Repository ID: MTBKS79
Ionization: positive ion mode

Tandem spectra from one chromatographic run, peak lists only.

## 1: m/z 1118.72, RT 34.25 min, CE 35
mz,intensity
958.01,5
956.70,100
938.55,10
920.67,7
868.03,19
809.66,25
795.51,8
794.72,37
657.40,6
540.44,19
468.50,24

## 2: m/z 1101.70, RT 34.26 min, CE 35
mz,intensity
1083.68,28
1083.06,4
1073.59,2
1043.40,16
988.38,5
970.43,6
892.40,4
891.36,5
875.44,2
834.39,3
745.41,3
665.23,100
647.20,29
631.97,2
607.27,7
598.19,2
514.26,4
504.32,4
486.32,6
485.33,17
372.15,3
339.26,5

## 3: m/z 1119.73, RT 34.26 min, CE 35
mz,intensity
1087.41,67
1055.83,47
907.54,25
785.64,14
777.22,27
745.25,32
632.17,61
508.46,100
448.51,23

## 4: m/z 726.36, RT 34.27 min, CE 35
mz,intensity
708.28,97
707.53,63
685.47,14
656.18,34
628.30,25
627.35,70
618.57,20
613.57,98
609.07,64
596.38,100
564.47,14
563.42,11
495.46,12
470.16,14
469.54,9
466.32,10
464.84,10
349.27,9
333.36,21
318.10,19
298.49,9
240.53,11

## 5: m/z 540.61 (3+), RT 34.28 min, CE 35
mz,intensity
810.52,21
808.60,11
736.27,100
679.85,14
555.66,9
524.44,28
523.11,38
512.40,10
505.46,17
465.38,13
441.29,9
423.24,22
420.69,35
406.76,30
366.40,7
360.39,15
330.87,25
327.49,8
287.33,7
273.29,22
258.43,59
175.02,11

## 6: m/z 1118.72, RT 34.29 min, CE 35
mz,intensity
956.29,25
939.41,24
919.88,37
902.29,100
896.68,32
797.16,25
793.97,18
776.26,16
705.43,23
667.75,76
552.51,22
504.61,30

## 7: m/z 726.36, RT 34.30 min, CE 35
mz,intensity
707.94,78
689.75,11
682.23,8
645.54,6
636.64,8
628.53,22
627.42,37
621.62,11
614.48,27
613.54,67
609.07,40
597.39,10
596.49,100
588.95,10
559.59,6
557.38,8
523.37,7
483.38,9
471.28,8
371.33,8
318.27,7
279.28,7

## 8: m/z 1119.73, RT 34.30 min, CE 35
mz,intensity
1101.07,88
1075.97,30
1008.71,31
969.06,75
962.89,42
957.40,60
944.49,58
895.61,31
878.32,32
866.50,57
855.34,53
816.54,20
809.35,20
807.25,29
799.25,100
795.41,15
788.27,74
777.79,36
667.53,14
648.40,58

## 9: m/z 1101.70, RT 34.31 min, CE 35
mz,intensity
1083.53,29
1073.51,3
1043.33,20
988.48,3
970.56,5
892.40,7
891.37,7
875.34,3
834.51,3
745.32,3
665.26,100
647.28,26
637.34,2
619.31,2
607.34,8
514.20,3
504.17,5
486.21,6
485.30,21
391.25,3
372.20,2
339.18,6

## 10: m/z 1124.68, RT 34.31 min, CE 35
mz,intensity
1106.63,25
1105.64,20
1096.64,4
1095.61,4
1066.63,100
1065.68,92
1038.70,4
1037.56,4
995.58,7
994.58,7
898.42,2
864.57,2
863.45,2

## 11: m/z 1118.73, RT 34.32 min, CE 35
mz,intensity
1089.93,57
1059.54,28
962.70,33
956.47,100
872.56,13
862.16,18
810.14,30
794.35,62
773.43,33
666.36,18

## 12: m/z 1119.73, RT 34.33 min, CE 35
mz,intensity
1091.69,6
1055.46,22
957.43,100
956.70,43
851.73,24
841.09,5
819.44,23
808.30,21
796.48,20
795.35,34
794.15,25
763.52,29
370.21,7

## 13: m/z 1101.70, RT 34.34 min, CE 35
mz,intensity
1083.63,28
1073.45,3
1043.48,14
988.49,2
970.50,8
892.46,4
891.36,7
745.18,3
665.22,100
647.29,30
637.25,2
632.25,3
607.32,9
598.33,3
514.18,4
504.26,4
486.33,7
485.33,18
391.33,3
372.23,3
357.11,2
339.17,7

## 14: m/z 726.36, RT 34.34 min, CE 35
mz,intensity
708.40,70
707.66,43
703.14,8
697.45,7
692.21,6
689.35,8
687.48,7
685.88,10
628.61,20
627.28,79
614.89,9
613.29,35
609.24,18
608.32,18
597.51,12
596.47,100
595.65,25
487.22,12
371.21,13
333.25,18
329.45,7
275.35,10

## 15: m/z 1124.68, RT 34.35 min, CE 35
mz,intensity
1106.61,24
1105.64,21
1096.67,4
1095.58,3
1066.64,100
1065.65,100
1038.73,4
1037.70,4
995.56,6
994.61,7
863.50,2

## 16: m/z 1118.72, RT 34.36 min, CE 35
mz,intensity
1086.72,28
1082.21,6
982.58,4
956.28,100
938.34,15
920.63,10
902.46,22
890.37,14
840.54,11
836.80,3
833.44,7
830.77,5
794.46,15
793.84,4
752.41,3
711.99,5
705.64,15
661.45,4
469.68,11
376.01,4
367.47,7

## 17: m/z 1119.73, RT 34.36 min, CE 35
mz,intensity
1101.72,32
1092.48,7
1086.88,23
1083.15,7
1062.71,24
1005.45,20
957.24,100
925.51,14
903.41,20
892.40,13
868.27,24
828.61,20
797.75,14
795.55,6
794.22,27
776.29,7
749.35,7
676.43,19
650.25,10
602.24,31
507.15,8
377.64,21

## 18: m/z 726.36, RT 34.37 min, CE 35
mz,intensity
709.46,21
708.44,69
707.45,49
704.49,19
697.95,12
667.28,36
628.56,57
627.51,71
614.56,28
613.42,44
609.27,100
608.02,19
605.06,17
596.95,23
596.19,80
586.95,10
464.05,11
448.35,11
442.49,14
414.21,14
333.46,13
206.10,10

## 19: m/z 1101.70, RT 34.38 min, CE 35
mz,intensity
1083.59,34
1073.40,3
1043.46,16
988.33,4
970.49,8
892.40,7
891.37,7
875.41,3
833.46,3
745.22,3
665.25,100
647.29,28
632.38,3
607.29,8
598.33,4
536.36,2
504.37,4
486.29,7
485.29,22
391.28,4
372.31,2
339.20,5

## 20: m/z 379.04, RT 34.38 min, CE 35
mz,intensity
311.04,100
309.98,35

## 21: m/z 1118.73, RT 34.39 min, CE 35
mz,intensity
1082.58,7
956.55,100
955.95,19
943.88,3
938.14,5
902.39,7
884.50,7
836.47,8
818.23,11
801.72,4
794.52,88
793.85,16
776.47,13
759.42,5
757.34,4
738.96,5
705.20,5
699.85,3
687.24,3
615.15,4
394.48,5
356.13,4

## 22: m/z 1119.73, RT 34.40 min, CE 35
mz,intensity
1101.28,11
1092.84,5
1083.33,14
1081.18,10
988.62,8
957.64,84
956.94,25
939.41,7
921.55,14
821.82,14
820.70,14
811.20,12
805.60,6
795.43,100
794.56,25
776.25,7
739.91,10
706.54,20
690.45,8
674.35,6
584.55,6
515.18,6

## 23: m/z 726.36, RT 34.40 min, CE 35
mz,intensity
708.79,5
708.04,100
703.41,5
690.11,5
685.12,6
682.64,8
640.29,6
628.40,7
627.54,52
626.75,9
613.51,51
609.45,9
608.50,13
597.08,5
596.40,86
554.56,5
493.63,7
469.18,5
465.99,5
379.02,5
333.31,22
319.35,5

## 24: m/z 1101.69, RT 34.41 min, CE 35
mz,intensity
1083.59,31
1043.45,18
988.39,3
970.55,4
892.36,8
891.39,9
834.24,3
745.41,2
665.25,100
647.27,31
632.29,3
619.26,2
607.29,10
598.31,2
504.26,5
486.20,7
485.22,15
391.24,3
339.25,6

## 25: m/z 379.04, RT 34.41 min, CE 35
mz,intensity
311.06,100
310.08,42

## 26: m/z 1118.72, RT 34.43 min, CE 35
mz,intensity
1100.21,3
1082.24,5
1064.54,2
1046.50,3
1008.08,5
956.33,100
938.28,5
920.52,12
902.33,4
885.01,5
867.26,3
836.45,3
799.06,3
794.86,5
794.25,77
705.36,8
687.31,3
673.65,2

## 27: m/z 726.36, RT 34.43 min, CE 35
mz,intensity
709.36,30
708.53,78
707.70,31
682.33,19
628.39,15
627.57,58
626.88,21
614.62,50
613.49,89
610.29,14
609.27,57
596.41,100
473.09,16
464.16,18
443.23,15
424.55,12
372.39,13
371.48,28
333.33,42
320.09,26
318.33,17
317.51,13

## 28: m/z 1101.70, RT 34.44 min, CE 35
mz,intensity
1083.54,29
1073.53,3
1043.40,17
988.50,4
970.50,4
892.31,8
891.35,7
875.37,2
859.38,2
834.22,5
745.32,3
665.34,100
647.27,25
632.30,4
607.21,10
598.40,3
536.30,2
514.31,3
504.34,3
486.17,5
485.27,18
339.20,7

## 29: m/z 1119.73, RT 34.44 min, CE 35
mz,intensity
1092.00,5
1065.08,4
963.16,4
957.43,100
956.58,27
939.97,7
938.27,6
921.47,20
903.45,16
885.49,4
878.47,4
837.57,7
818.79,5
795.33,61
794.31,7
777.43,5
776.33,4
760.53,6
706.42,6
674.71,9
520.31,5
440.47,5

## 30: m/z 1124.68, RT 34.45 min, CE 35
mz,intensity
1106.63,26
1105.68,12
1096.64,4
1095.76,2
1066.62,100
1065.59,55
1038.76,3
1037.77,2
995.60,6
994.63,5
864.56,2

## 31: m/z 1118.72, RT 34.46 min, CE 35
mz,intensity
1101.73,2
1100.45,8
1082.37,12
1064.22,5
1046.68,3
956.28,100
925.07,2
920.39,5
902.25,11
896.20,3
884.97,4
884.35,2
860.20,3
836.59,4
823.72,3
794.34,66
776.17,7
725.50,2
705.61,6
687.31,4
673.44,3
548.53,2

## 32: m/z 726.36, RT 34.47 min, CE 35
mz,intensity
708.37,34
707.56,16
651.95,14
628.39,41
627.42,39
614.43,8
613.47,61
609.43,22
608.59,20
596.37,100
567.48,9
472.78,7
469.23,15
463.07,9
382.96,6
355.59,5
333.37,15
332.41,6
319.41,7
302.83,6
255.22,6
231.03,7

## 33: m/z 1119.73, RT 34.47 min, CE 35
mz,intensity
1091.70,3
1083.51,14
1065.51,4
1055.04,11
1046.92,3
1008.68,3
957.34,100
956.38,12
921.28,20
885.44,5
868.38,7
840.71,4
795.45,63
794.40,27
716.20,3
708.38,3
706.52,10
705.64,4
674.76,6
595.62,7
538.04,5
437.97,4

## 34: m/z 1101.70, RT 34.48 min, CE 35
mz,intensity
1083.55,32
1073.46,4
1043.39,16
988.50,5
970.47,6
892.42,7
891.34,8
834.40,2
745.37,2
665.25,100
647.32,35
637.25,3
607.25,10
598.41,3
536.17,2
514.25,3
504.31,5
486.21,8
485.24,22
391.34,3
372.23,2
339.19,6

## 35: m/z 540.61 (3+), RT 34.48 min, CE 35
mz,intensity
736.43,76
527.48,21
523.45,55
522.71,100
511.26,48
491.31,19
468.10,54
466.72,31
462.48,41
415.48,27
410.74,6
396.37,21
327.26,55
308.38,47
300.13,36
276.56,19

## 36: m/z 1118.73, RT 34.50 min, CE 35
mz,intensity
1082.46,8
1064.48,3
956.31,100
938.52,4
920.60,7
902.52,5
884.26,3
836.20,5
818.17,2
799.61,6
794.49,65
793.78,14
776.26,12
739.61,4
715.36,2
705.41,5
673.37,4
655.73,3
654.76,3

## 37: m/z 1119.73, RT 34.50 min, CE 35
mz,intensity
1083.35,15
957.39,100
956.15,10
939.59,10
921.16,2
885.74,6
884.37,3
878.39,4
867.39,5
843.35,2
837.26,3
810.50,8
805.49,3
795.40,42
794.41,28
777.37,3
706.45,11
705.20,3
680.43,2
673.32,4
521.78,3

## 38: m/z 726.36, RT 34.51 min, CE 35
mz,intensity
708.71,15
708.03,93
687.05,11
628.55,24
627.39,49
614.74,30
613.54,100
609.45,41
608.28,12
607.45,12
596.93,16
596.05,62
559.04,22
537.38,9
505.11,11
464.33,15
456.19,11
409.28,10
389.35,11
367.42,8
333.34,13
209.16,13

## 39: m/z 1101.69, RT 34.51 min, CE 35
mz,intensity
1083.53,26
1073.51,3
1043.37,17
988.46,3
970.58,5
892.34,6
891.38,7
875.14,2
665.31,100
647.25,29
637.45,2
632.39,4
607.25,10
598.34,3
536.14,2
514.16,3
504.25,4
486.27,6
485.37,19
391.28,2
339.23,6

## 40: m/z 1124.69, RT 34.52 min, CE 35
mz,intensity
1106.67,26
1105.65,17
1096.67,4
1095.69,3
1067.63,2
1066.63,100
1065.63,70
1038.59,4
1037.59,3
995.56,7
994.52,5
863.56,3

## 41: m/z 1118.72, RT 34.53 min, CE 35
mz,intensity
1082.79,8
1064.26,2
1024.81,4
1010.82,2
998.01,8
980.45,7
956.33,100
938.48,4
902.30,3
824.22,2
818.20,6
809.36,4
800.48,3
794.43,78
781.51,4
776.63,19
705.11,22
673.44,2
666.26,3
622.56,2
447.19,3
395.48,7

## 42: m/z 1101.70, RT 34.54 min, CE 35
mz,intensity
1083.69,33
1073.56,3
1043.46,19
988.45,3
970.39,7
892.34,6
891.34,8
875.40,3
834.35,3
745.33,4
665.28,100
647.22,30
632.42,3
607.37,10
598.23,2
514.24,3
504.30,6
486.32,9
485.33,23
391.28,2
372.28,3
339.27,7

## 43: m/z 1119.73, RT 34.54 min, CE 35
mz,intensity
1102.27,6
1101.13,14
1091.47,6
1083.49,13
1076.75,4
1061.24,2
1037.90,5
981.73,8
957.28,87
956.31,18
939.22,5
903.20,4
894.40,6
873.05,7
836.04,6
795.34,100
782.48,3
777.57,3
687.50,5
486.81,3
408.57,2

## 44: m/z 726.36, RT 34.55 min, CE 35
mz,intensity
708.25,39
707.36,41
693.40,8
685.54,15
628.51,16
627.52,45
613.47,68
609.16,21
598.26,10
596.48,100
591.39,8
585.66,7
563.26,12
560.50,7
540.49,7
534.55,7
483.93,11
443.05,9
371.39,11
357.50,8
333.21,11
293.22,7

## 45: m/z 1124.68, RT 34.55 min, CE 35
mz,intensity
1106.63,27
1105.66,11
1096.73,4
1067.66,2
1066.59,100
1065.66,51
1038.71,5
995.59,7
994.61,4

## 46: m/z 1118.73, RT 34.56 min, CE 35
mz,intensity
1064.54,6
1000.57,11
962.24,3
956.36,100
938.13,6
923.38,4
920.31,9
836.13,2
831.48,4
818.40,5
794.33,82
776.12,11
705.71,12
668.52,5
642.32,3
488.26,2

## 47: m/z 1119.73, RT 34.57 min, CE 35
mz,intensity
1101.21,2
957.39,100
956.41,20
921.25,5
903.48,3
890.79,8
845.29,2
829.88,7
819.42,7
810.84,14
795.36,63
794.42,9
705.31,9
690.21,4
684.42,4
672.00,6
660.57,3
590.51,5

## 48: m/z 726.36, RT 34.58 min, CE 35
mz,intensity
709.12,21
708.38,94
707.31,17
695.84,11
693.25,11
690.91,34
685.50,15
632.53,11
628.57,12
627.55,49
614.73,14
614.12,10
613.21,100
609.33,20
596.44,88
587.93,29
556.46,9
461.35,8
446.04,11
388.18,16
333.24,21
247.86,13

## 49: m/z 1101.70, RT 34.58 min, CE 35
mz,intensity
1083.62,27
1043.43,19
988.50,4
970.39,5
892.28,5
891.45,6
834.41,3
745.35,3
665.22,100
647.23,26
632.27,4
607.20,9
536.17,2
514.20,3
504.26,5
486.40,6
485.30,16
391.32,4
339.26,6

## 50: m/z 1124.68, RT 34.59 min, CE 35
mz,intensity
1106.68,26
1105.67,18
1096.62,4
1095.63,3
1066.62,100
1065.66,73
1038.66,4
995.63,7
994.57,5

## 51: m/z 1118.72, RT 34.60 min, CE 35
mz,intensity
1091.57,11
1082.47,10
1068.40,9
1060.29,4
956.33,100
920.42,7
831.04,15
816.91,4
794.37,60
687.37,5
673.06,3
654.48,2
439.50,9

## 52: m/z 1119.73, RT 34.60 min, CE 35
mz,intensity
1091.51,3
1087.54,18
1045.69,10
1034.51,7
1008.58,5
981.39,5
957.80,10
957.14,73
921.77,7
920.45,10
903.30,12
866.52,10
819.48,20
796.45,16
795.61,36
794.91,100
781.97,10
779.12,4
763.59,9
731.48,7
674.34,5
618.30,20

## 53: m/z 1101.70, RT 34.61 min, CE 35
mz,intensity
1083.61,29
1073.42,3
1043.38,19
988.43,5
970.52,5
892.35,6
891.41,7
745.25,3
665.27,100
647.24,30
632.46,3
619.44,2
607.24,9
598.43,2
536.26,3
514.25,4
504.31,5
486.25,6
485.31,20
372.05,3
357.35,2
339.23,5

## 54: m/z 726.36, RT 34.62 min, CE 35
mz,intensity
709.44,13
708.35,100
707.48,44
695.55,16
694.06,15
690.21,11
679.31,33
677.25,11
655.54,33
628.33,13
627.44,34
613.39,59
610.30,32
609.39,49
608.61,23
596.52,94
595.32,17
522.31,15
443.31,13
332.67,28
324.80,12
319.13,10

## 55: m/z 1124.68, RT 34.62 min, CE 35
mz,intensity
1106.65,26
1105.60,20
1096.58,3
1095.61,3
1066.63,100
1065.68,93
1038.65,4
1037.68,3
995.59,7
994.58,7
864.64,3
863.58,2

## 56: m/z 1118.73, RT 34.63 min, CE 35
mz,intensity
1100.61,14
1078.14,11
1056.13,17
956.30,100
908.92,4
835.35,10
818.53,11
794.08,70
625.27,7

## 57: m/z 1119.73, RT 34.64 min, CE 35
mz,intensity
1070.33,52
1065.96,39
1060.78,16
1044.70,43
1008.78,33
957.33,99
956.45,100
939.39,20
850.56,19
841.16,8
829.98,10
810.15,18
800.56,21
795.43,71
776.38,18
717.50,28
706.58,15
668.55,31
589.22,21
586.54,41
487.86,8
486.50,17

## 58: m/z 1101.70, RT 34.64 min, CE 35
mz,intensity
1083.56,28
1073.53,3
1043.54,18
988.48,5
970.44,8
892.48,5
891.40,7
875.40,2
745.40,4
665.21,100
647.25,29
637.30,2
632.28,2
607.39,9
598.41,3
514.27,3
504.38,4
486.20,7
485.27,16
391.20,3
372.26,3
339.22,7

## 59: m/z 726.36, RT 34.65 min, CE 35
mz,intensity
718.28,10
708.97,7
708.31,56
685.22,17
680.26,4
628.76,18
627.35,44
614.46,13
613.45,63
611.64,10
609.38,42
601.36,7
596.43,100
575.28,6
497.85,11
484.72,15
474.38,5
469.38,5
376.58,6
333.23,8
316.43,6
247.08,14

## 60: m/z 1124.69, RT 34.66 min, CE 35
mz,intensity
1106.61,28
1105.66,17
1096.63,4
1095.59,3
1066.60,100
1065.63,73
1038.66,5
1037.62,3
995.71,8
994.64,7
